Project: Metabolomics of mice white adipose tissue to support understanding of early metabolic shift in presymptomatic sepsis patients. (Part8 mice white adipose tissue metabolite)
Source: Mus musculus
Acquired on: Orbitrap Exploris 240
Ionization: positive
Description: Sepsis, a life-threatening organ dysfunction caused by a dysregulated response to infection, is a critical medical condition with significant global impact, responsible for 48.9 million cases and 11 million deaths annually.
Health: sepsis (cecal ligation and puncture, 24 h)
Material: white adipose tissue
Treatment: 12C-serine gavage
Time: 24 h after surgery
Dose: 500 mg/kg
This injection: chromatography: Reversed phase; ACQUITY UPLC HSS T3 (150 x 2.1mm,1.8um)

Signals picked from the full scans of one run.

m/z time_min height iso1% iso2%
88.087 12.43 6.2e4 - -
579.362 12.44 1.0e5 - -
628.380 12.44 7.0e4 - -
587.869 12.44 6.4e4 - -
127.112 12.44 6.4e4 - -
538.539 12.44 5.6e4 - -
377.326 12.45 1.1e5 - -
99.080 12.45 7.7e4 - -
503.799 12.45 6.5e4 - -
331.889 12.45 5.8e4 - -
554.428 12.46 2.2e5 33 24
427.303 12.46 2.1e5 - -
305.248 12.46 9.4e4 - -
624.236 12.46 7.8e4 - -
719.703 12.46 6.5e4 - -
70.073 12.46 6.5e4 - -
89.964 12.46 6.3e4 - -
440.869 12.46 6.0e4 - -
119.085 12.46 5.7e4 - -
333.300 12.47 2.3e5 - -
350.326 12.47 1.7e5 - -
200.165 12.47 7.5e4 - -
653.407 12.47 5.8e4 - -
87.085 12.49 2.1e5 - -
195.101 12.49 6.7e4 - -
158.962 12.49 5.9e4 - -
393.297 12.49 5.5e4 - -
348.275 12.50 2.4e5 - -
253.946 12.50 6.6e4 - -
551.345 12.50 5.3e4 - -
199.133 12.51 6.8e4 - -
207.159 12.51 6.7e4 - -
215.126 12.51 5.8e4 - -
433.332 12.52 7.7e4 - -
155.047 12.52 5.8e4 - -
510.400 12.53 2.0e5 31 -
546.488 12.53 7.7e4 - -
614.484 12.53 7.3e4 - -
238.099 12.53 6.8e4 - -
532.710 12.53 6.1e4 - -
804.490 12.54 8.9e4 - -
521.829 12.54 8.5e4 - -
700.261 12.54 6.4e4 - -
297.082 12.55 7.5e4 - -
272.258 12.56 7.6e4 - -
88.022 12.56 6.3e4 - -
93.070 12.56 5.6e4 - -
213.185 12.56 5.6e4 - -
233.175 12.57 7.6e4 - -
175.036 12.57 7.1e4 - -
297.242 12.57 6.6e4 - -
277.201 12.57 5.6e4 - -
543.842 12.58 6.8e4 - -
287.269 12.58 6.6e4 - -
237.221 12.58 6.5e4 - -
330.009 12.58 6.0e4 - -
760.581 12.59 1.1e5 - -
143.107 12.59 8.4e4 - -
313.310 12.59 7.9e4 - -
75.100 12.59 5.6e4 - -
716.552 12.61 1.6e5 47 -
466.374 12.61 1.2e5 - -
89.085 12.61 8.3e4 - -
200.165 12.61 7.8e4 - -
784.585 12.61 7.5e4 - -
431.778 12.61 6.9e4 - -
148.977 12.61 5.5e4 - -
197.117 12.62 6.5e4 - -
489.314 12.62 6.2e4 - -
549.507 12.62 5.6e4 - -
632.277 12.62 5.6e4 - -
207.174 12.62 5.5e4 - -
631.392 12.63 8.6e4 - -
153.127 12.63 7.8e4 - -
115.039 12.64 1.4e5 - -
573.358 12.64 7.0e4 - -
684.203 12.64 6.8e4 - -
288.290 12.64 6.0e4 - -
256.300 12.64 5.6e4 - -
114.066 12.64 5.5e4 - -
587.868 12.65 6.3e4 - -
483.816 12.65 5.7e4 - -
716.437 12.65 5.5e4 - -
87.076 12.66 2.0e5 - -
103.050 12.66 7.5e4 - -
168.102 12.66 6.6e4 - -
343.296 12.66 6.4e4 - -
181.987 12.66 5.7e4 - -
89.964 12.66 5.5e4 - -
269.211 12.67 7.8e4 - -
88.022 12.67 7.1e4 - -
467.301 12.67 6.1e4 - -
347.125 12.67 5.8e4 - -
218.211 12.67 5.8e4 - -
672.526 12.68 2.2e5 41 -
207.159 12.68 7.5e4 - -
249.206 12.69 7.4e4 - -
129.048 12.69 6.3e4 - -
175.036 12.69 6.0e4 - -
518.813 12.69 5.9e4 - -
241.180 12.69 5.5e4 - -
511.327 12.69 5.5e4 - -
422.348 12.70 7.5e4 - -
628.499 12.72 3.3e5 33 -
328.012 12.72 6.3e4 - -
355.286 12.72 6.1e4 - -
119.086 12.73 7.1e4 - -
608.385 12.73 6.2e4 - -
230.890 12.73 5.9e4 - -
189.112 12.74 7.4e4 - -
106.086 12.74 6.9e4 - -
278.246 12.74 6.3e4 - -
522.597 12.74 6.1e4 - -
471.796 12.74 6.0e4 - -
187.096 12.74 6.0e4 - -
422.311 12.74 6.0e4 - -
87.084 12.75 2.0e5 - -
296.899 12.75 8.1e4 - -
538.539 12.75 6.3e4 - -
225.111 12.75 5.3e4 - -
97.101 12.76 8.5e4 - -
246.178 12.76 8.0e4 - -
230.183 12.76 7.7e4 - -
135.102 12.76 7.3e4 - -
380.301 12.76 5.5e4 - -
297.242 12.77 6.5e4 - -
269.174 12.77 5.6e4 - -
154.123 12.77 5.6e4 - -
584.473 12.78 4.1e5 38 -
579.361 12.78 8.5e4 - -
103.075 12.78 7.9e4 - -
337.932 12.78 6.4e4 - -
180.102 12.78 6.1e4 - -
336.311 12.78 5.6e4 - -
192.008 12.78 5.4e4 - -
174.962 12.79 7.4e4 - -
625.588 12.79 7.4e4 - -
716.437 12.79 7.1e4 - -
521.773 12.79 6.9e4 - -
614.484 12.79 6.7e4 - -
347.125 12.79 6.6e4 - -
470.812 12.79 6.5e4 - -
193.159 12.79 6.4e4 - -
309.241 12.79 5.6e4 - -
177.112 12.79 5.5e4 - -
491.309 12.80 9.8e4 - -
111.080 12.80 8.2e4 - -
543.842 12.80 7.8e4 - -
734.570 12.80 6.4e4 - -
225.185 12.80 6.3e4 - -
304.905 12.80 6.2e4 - -
804.490 12.80 5.8e4 - -
601.374 12.80 5.3e4 - -
285.221 12.82 1.3e5 - -
549.507 12.82 5.8e4 - -
135.080 12.82 5.7e4 - -
144.102 12.82 5.2e4 - -
181.987 12.83 7.3e4 - -
540.447 12.84 4.0e5 39 -
287.269 12.84 6.3e4 - -
199.133 12.84 5.7e4 - -
153.127 12.85 6.8e4 - -
230.183 12.85 6.7e4 - -
125.107 12.85 6.2e4 - -
760.583 12.86 8.6e4 - -
384.838 12.86 7.2e4 - -
672.411 12.86 6.2e4 - -
445.120 12.87 1.2e5 - -
494.173 12.87 1.0e5 - -
631.393 12.87 8.3e4 - -
503.799 12.87 7.9e4 - -
185.154 12.87 7.2e4 - -
213.185 12.87 7.1e4 - -
691.349 12.87 6.9e4 - -
551.345 12.87 6.2e4 - -
241.142 12.87 6.0e4 - -
496.421 12.88 4.3e5 27 -
265.252 12.88 5.9e4 - -
716.552 12.89 8.7e4 - -
521.829 12.89 8.0e4 - -
365.303 12.89 7.7e4 - -
481.890 12.89 6.8e4 - -
267.268 12.90 5.5e4 - -
394.352 12.91 8.4e4 - -
70.073 12.91 7.1e4 - -
89.964 12.91 7.0e4 - -
158.118 12.91 6.1e4 - -
452.394 12.92 3.3e5 26 -
304.261 12.92 2.7e5 34 -
152.969 12.92 9.7e4 - -
256.300 12.92 7.0e4 - -
331.889 12.92 6.6e4 - -
632.277 12.92 6.3e4 - -
135.117 12.94 7.1e4 - -
391.342 12.94 6.8e4 - -
513.416 12.94 6.4e4 - -
268.227 12.94 6.1e4 - -
103.050 12.95 8.3e4 - -
565.855 12.95 7.5e4 - -
196.126 12.95 6.4e4 - -
